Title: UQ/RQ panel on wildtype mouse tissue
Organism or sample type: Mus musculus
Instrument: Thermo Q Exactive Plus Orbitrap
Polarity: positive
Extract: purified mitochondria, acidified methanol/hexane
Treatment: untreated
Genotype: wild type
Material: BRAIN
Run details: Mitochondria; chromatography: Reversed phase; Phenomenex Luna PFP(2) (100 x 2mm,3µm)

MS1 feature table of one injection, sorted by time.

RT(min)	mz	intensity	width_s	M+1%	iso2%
1.49	882.486	2.6e4	10	-	-
1.50	852.514	3.2e4	2	-	-
1.50	908.604	3.5e4	3	-	-
1.51	891.600	2.3e4	5	-	-
1.51	796.575	4.3e4	6	-	-
1.51	877.537	2.4e4	1	-	-
1.52	775.578	2.6e4	5	-	-
1.52	804.569	2.6e4	1	-	-
1.52	828.536	3.0e4	4	-	-
1.52	748.604	4.4e4	7	-	-
1.53	891.604	2.5e4	1	-	-
1.53	864.551	2.3e4	3	-	-
1.53	908.632	4.5e4	2	-	-
1.53	881.607	4.3e4	53	-	-
1.54	833.728	2.5e4	2	-	-
1.54	772.585	2.3e4	3	-	-
1.54	908.603	3.1e4	1	-	-
1.54	949.507	2.7e4	30	-	-
1.54	772.598	2.3e4	2	-	-
1.55	879.587	2.4e4	7	-	-
1.56	856.583	3.1e4	1	-	-
1.56	877.530	2.4e4	2	-	-
1.56	863.554	4.4e4	8	-	-
1.56	886.557	2.8e4	1	-	-
1.57	852.508	2.9e4	4	-	-
1.57	796.568	3.9e4	2	-	-
1.57	931.526	2.6e4	2	-	-
1.57	864.555	2.4e4	4	-	-
1.58	876.529	4.1e4	4	-	-
1.58	908.604	3.6e4	4	-	-
1.58	828.532	2.9e4	1	-	-
1.58	831.552	2.7e4	2	-	-
1.59	886.540	3.5e4	70	-	-
1.60	861.540	2.7e4	1	-	-
1.60	826.563	3.1e4	10	-	-
1.60	898.732	3.0e4	10	-	-
1.60	833.710	2.3e4	4	-	-
1.61	748.603	4.6e4	5	-	-
1.61	876.541	3.9e4	4	-	-
1.61	943.485	3.1e4	3	-	-
1.61	708.502	2.6e4	3	-	-
1.62	891.599	2.6e4	8	-	-
1.62	772.585	2.3e4	1	-	-
1.62	852.514	3.2e4	5	-	-
1.63	635.543	3.4e4	68	-	-
1.63	931.572	2.5e4	1	-	-
1.63	856.567	3.1e4	1	-	-
1.64	879.570	2.3e4	1	-	-
1.64	908.631	4.0e4	4	-	-
1.64	877.533	2.4e4	10	-	-
1.65	855.567	2.6e4	17	-	-
1.65	785.600	4.6e4	1	-	-
1.65	866.450	3.3e4	11	-	-
1.65	708.499	2.8e4	12	-	-
1.65	958.502	2.7e4	3	65	-
1.65	828.534	3.1e4	4	-	-
1.66	882.498	2.7e4	1	-	-
1.66	830.555	5.3e4	44	-	-
1.67	796.568	4.1e4	2	-	-
1.67	908.603	3.7e4	1	-	-
1.67	903.590	2.3e4	3	-	-
1.68	850.486	3.3e4	1	-	-
1.68	822.641	2.4e4	1	-	-
1.68	856.579	3.2e4	2	-	-
1.68	831.571	2.8e4	5	-	-
1.69	859.528	4.0e4	12	-	-
1.69	852.519	3.1e4	1	-	-
1.70	828.539	2.9e4	2	-	-
1.70	927.524	2.5e4	16	-	-
1.70	796.584	3.6e4	4	-	-
1.70	831.551	3.1e4	4	-	-
1.70	882.477	2.2e4	4	-	-
1.71	908.631	3.8e4	2	-	-
1.71	876.533	3.7e4	7	-	-
1.71	856.523	2.6e4	2	-	-
1.71	861.533	3.1e4	19	-	-
1.72	748.605	4.6e4	12	-	-
1.72	826.570	2.9e4	6	-	-
1.72	891.600	2.5e4	2	-	-
1.72	898.737	2.4e4	3	-	-
1.73	879.585	2.5e4	2	-	-
1.73	776.669	2.4e4	2	-	-
1.73	864.541	2.3e4	3	-	-
1.73	850.478	3.2e4	13	-	-
1.73	828.535	3.0e4	2	-	-
1.73	863.561	4.9e4	34	-	-
1.73	965.481	2.3e4	20	-	-
1.74	762.218	2.4e4	43	-	-
1.74	908.604	3.4e4	2	-	-
1.74	774.604	3.8e4	1	-	-
1.74	944.483	3.1e4	22	-	-
1.74	864.555	2.7e4	2	-	-
1.75	908.631	4.3e4	1	-	-
1.75	903.593	2.2e4	1	-	-
1.76	747.595	7.8e4	2	-	-
1.76	866.448	3.3e4	33	-	-
1.77	945.483	2.4e4	17	64	-
1.77	869.452	2.3e4	2	-	-
1.77	891.601	2.6e4	4	-	-
1.77	943.487	3.4e4	23	-	-
1.78	852.510	2.8e4	3	-	-
1.78	796.572	3.5e4	4	-	-
1.78	828.535	3.3e4	3	46	-
1.78	876.532	3.9e4	2	-	-
1.78	931.578	2.4e4	3	-	-
1.79	725.523	3.2e4	3	-	-
1.79	844.484	2.3e4	15	-	-
1.79	831.573	3.2e4	5	-	-
1.80	748.626	4.6e4	2	-	-
1.80	774.606	3.5e4	2	-	-
1.81	934.537	3.7e4	1	-	-
1.81	883.509	2.5e4	2	-	-
1.81	957.523	3.1e4	28	-	-
1.81	852.507	2.7e4	4	-	-
1.81	833.243	4.1e4	198	-	-
1.82	856.568	2.5e4	1	-	-
1.83	772.583	2.4e4	2	-	-
1.83	704.523	2.4e4	2	-	-
1.84	796.575	4.0e4	5	-	-
1.84	774.602	3.7e4	1	-	-
1.84	826.567	3.3e4	14	-	-
1.84	704.008	2.5e4	3	-	-
1.84	931.579	2.4e4	3	-	-
1.84	949.518	2.4e4	3	-	-
1.86	748.625	5.0e4	5	-	-
1.86	877.532	2.5e4	6	-	-
1.86	882.494	2.5e4	4	-	-
1.86	708.501	2.5e4	5	-	-
1.87	876.543	3.8e4	2	-	-
1.87	831.549	2.9e4	3	-	-
1.87	775.580	2.5e4	5	-	-
1.87	600.505	2.3e4	3	-	-
1.88	856.562	2.6e4	1	-	-
1.89	681.996	2.7e4	3	66	-
1.89	776.669	2.4e4	38	-	-
1.90	949.515	2.6e4	1	-	-
1.90	681.492	4.1e4	4	-	-
1.90	796.582	3.4e4	1	-	-
1.91	852.510	2.9e4	7	-	-
1.92	864.553	2.5e4	2	-	-
1.92	828.554	2.8e4	2	-	-
1.92	748.604	4.5e4	2	-	-
1.92	927.523	2.7e4	21	-	-
1.93	831.573	2.7e4	3	-	-
1.93	882.492	2.3e4	3	-	-
1.93	914.594	2.4e4	1	-	-
1.93	833.724	2.3e4	3	-	-
1.94	659.986	2.6e4	3	-	-
1.94	861.535	2.8e4	10	-	-
1.94	781.562	2.5e4	26	-	-
1.94	659.482	3.2e4	4	54	-
1.94	883.509	2.7e4	3	-	-
1.94	868.462	2.3e4	4	-	-
1.95	800.533	2.5e4	2	-	-
1.96	708.498	2.6e4	9	-	-
1.96	866.444	2.4e4	1	-	-
1.96	856.591	2.6e4	1	-	-
1.97	774.602	3.8e4	3	-	-
1.97	748.625	5.2e4	2	-	-
1.97	944.484	2.3e4	13	-	-
1.97	828.538	2.8e4	8	-	-
1.97	637.970	2.3e4	4	-	-
1.98	876.544	3.8e4	5	-	-
1.98	637.466	3.1e4	4	35	-
1.98	856.567	2.7e4	2	-	-
1.98	864.552	2.4e4	2	-	-
1.99	864.542	2.7e4	2	-	-
1.99	775.557	2.4e4	3	-	-
2.00	861.534	2.6e4	4	-	-
2.00	730.570	2.5e4	3	-	-
2.01	796.573	3.6e4	2	-	-
2.02	949.513	2.5e4	13	-	-
2.03	850.478	3.4e4	10	-	-
2.03	760.222	8.3e4	219	-	-
2.04	878.586	2.8e4	1	-	-
2.04	615.455	3.7e4	3	-	-
2.05	796.587	3.0e4	2	-	-
2.05	700.562	2.3e4	1	45	-
2.06	861.525	3.0e4	4	-	-
2.06	615.956	2.6e4	4	84	-
2.06	949.519	2.3e4	2	71	-
2.07	802.683	5.0e4	2	-	-
2.07	927.536	2.6e4	2	-	-
2.07	831.553	2.6e4	3	-	-
2.08	852.513	2.6e4	6	-	-
2.08	796.589	3.4e4	2	-	-
2.09	850.480	3.3e4	6	-	-
2.10	858.512	3.7e4	7	-	-
2.10	856.594	3.4e4	3	-	-
2.10	852.512	2.5e4	3	-	-
2.10	774.610	3.3e4	1	-	-
2.11	755.575	2.7e4	10	-	-
2.12	831.575	2.9e4	6	-	-
2.12	861.529	2.7e4	8	-	-
2.13	877.539	2.4e4	16	-	-
2.14	833.578	2.7e4	1	-	-
2.14	949.515	2.5e4	5	-	-
2.14	656.536	2.3e4	4	-	-
2.14	878.577	4.1e4	19	-	-
2.14	943.487	3.6e4	36	-	-
